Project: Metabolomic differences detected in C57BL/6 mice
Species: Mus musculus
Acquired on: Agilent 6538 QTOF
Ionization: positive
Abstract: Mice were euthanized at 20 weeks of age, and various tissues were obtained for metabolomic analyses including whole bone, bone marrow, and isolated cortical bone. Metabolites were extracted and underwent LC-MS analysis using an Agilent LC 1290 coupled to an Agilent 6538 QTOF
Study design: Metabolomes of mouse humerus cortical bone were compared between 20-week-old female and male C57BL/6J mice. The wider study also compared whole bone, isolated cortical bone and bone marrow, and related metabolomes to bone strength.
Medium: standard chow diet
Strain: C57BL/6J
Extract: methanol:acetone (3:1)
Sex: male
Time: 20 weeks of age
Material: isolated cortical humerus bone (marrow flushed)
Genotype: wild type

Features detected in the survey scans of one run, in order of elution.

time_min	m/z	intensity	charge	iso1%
6.41	179.937	2.2e3	-	-
6.41	105.107	2.1e3	-	-
6.41	114.951	2.0e3	-	-
6.41	627.282	1.8e3	-	-
6.41	851.555	1.8e3	-	-
6.41	426.279	1.7e3	-	-
6.41	633.832	1.6e3	-	-
6.43	141.953	3.2e3	-	-
6.43	443.261	2.2e3	-	-
6.43	604.292	1.7e3	-	-
6.43	225.985	1.5e3	-	-
6.45	303.225	3.3e3	-	-
6.45	245.182	3.0e3	-	-
6.45	256.144	2.8e3	-	-
6.45	666.426	2.6e3	-	-
6.45	665.260	1.8e3	-	-
6.45	374.133	1.7e3	-	-
6.45	138.969	1.5e3	-	-
6.45	408.292	1.4e3	-	-
6.48	284.009	1.1e4	-	-
6.48	261.128	5.5e3	-	-
6.48	300.133	4.1e3	-	-
6.48	115.960	3.8e3	-	-
6.48	341.967	2.7e3	-	-
6.48	246.179	2.3e3	-	-
6.48	165.005	2.2e3	-	-
6.48	173.126	1.7e3	-	-
6.48	621.295	1.7e3	-	-
6.48	667.280	1.5e3	-	-
6.50	286.011	7.6e3	-	-
6.50	240.127	5.8e3	-	-
6.50	274.052	4.3e3	-	-
6.50	545.279	3.0e3	2	60
6.50	332.015	2.9e3	-	-
6.50	356.158	2.4e3	-	-
6.50	645.292	2.3e3	-	-
6.50	108.910	2.1e3	-	-
6.50	378.139	1.7e3	-	-
6.50	193.159	1.6e3	-	-
6.50	347.164	1.5e3	-	-
6.50	675.209	1.4e3	-	-
6.52	623.308	3.4e3	-	-
6.52	227.111	2.3e3	-	-
6.52	1097.616	1.9e3	-	-
6.52	281.156	1.5e3	-	-
6.54	557.825	1.2e4	2	45
6.54	217.103	4.7e3	-	-
6.54	571.843	3.3e3	-	-
6.54	589.280	1.9e3	-	-
6.54	549.812	1.6e3	-	-
6.54	281.921	1.6e3	-	-
6.54	277.929	1.4e3	-	-
6.57	434.301	9.2e3	2	37
6.57	835.654	7.7e3	1	53
6.57	210.013	7.4e3	-	-
6.57	435.302	7.3e3	1	38
6.57	399.339	4.6e3	-	-
6.57	214.136	4.4e3	-	-
6.57	155.059	3.2e3	-	-
6.57	200.118	3.0e3	-	-
6.57	838.673	2.5e3	-	-
6.57	208.112	2.2e3	-	-
6.57	146.014	2.1e3	-	-
6.59	149.021	6.8e3	-	-
6.59	162.123	5.0e3	-	-
6.59	801.674	5.0e3	-	-
6.59	433.294	4.9e3	-	-
6.59	809.641	4.3e3	-	-
6.59	603.284	4.2e3	-	-
6.59	785.646	2.5e3	-	-
6.59	258.124	2.2e3	-	-
6.59	139.984	1.8e3	-	-
6.59	789.677	1.8e3	-	-
6.59	326.147	1.7e3	-	-
6.59	169.168	1.6e3	-	-
6.59	397.243	1.5e3	-	-
6.61	137.962	7.2e3	-	-
6.61	254.128	6.7e3	-	-
6.61	596.351	4.6e3	-	-
6.61	337.097	4.4e3	-	-
6.61	233.029	3.2e3	-	-
6.61	371.052	2.8e3	-	-
6.61	421.289	2.8e3	-	-
6.61	279.927	2.1e3	-	-
6.61	792.543	1.8e3	-	-
6.61	240.235	1.5e3	-	-
6.64	268.143	1.1e4	-	-
6.64	312.132	9.7e3	-	-
6.64	195.053	7.4e3	-	-
6.64	209.072	6.9e3	-	-
6.64	320.096	6.8e3	-	-
6.64	705.582	6.5e3	1	40
6.64	298.118	6.0e3	1	25
6.64	350.086	4.5e3	-	-
6.64	759.633	3.7e3	-	-
6.64	337.091	3.4e3	-	-
6.64	336.070	2.3e3	-	-
6.64	194.122	2.3e3	-	-
6.64	347.158	2.0e3	-	-
6.64	676.411	1.5e3	-	-
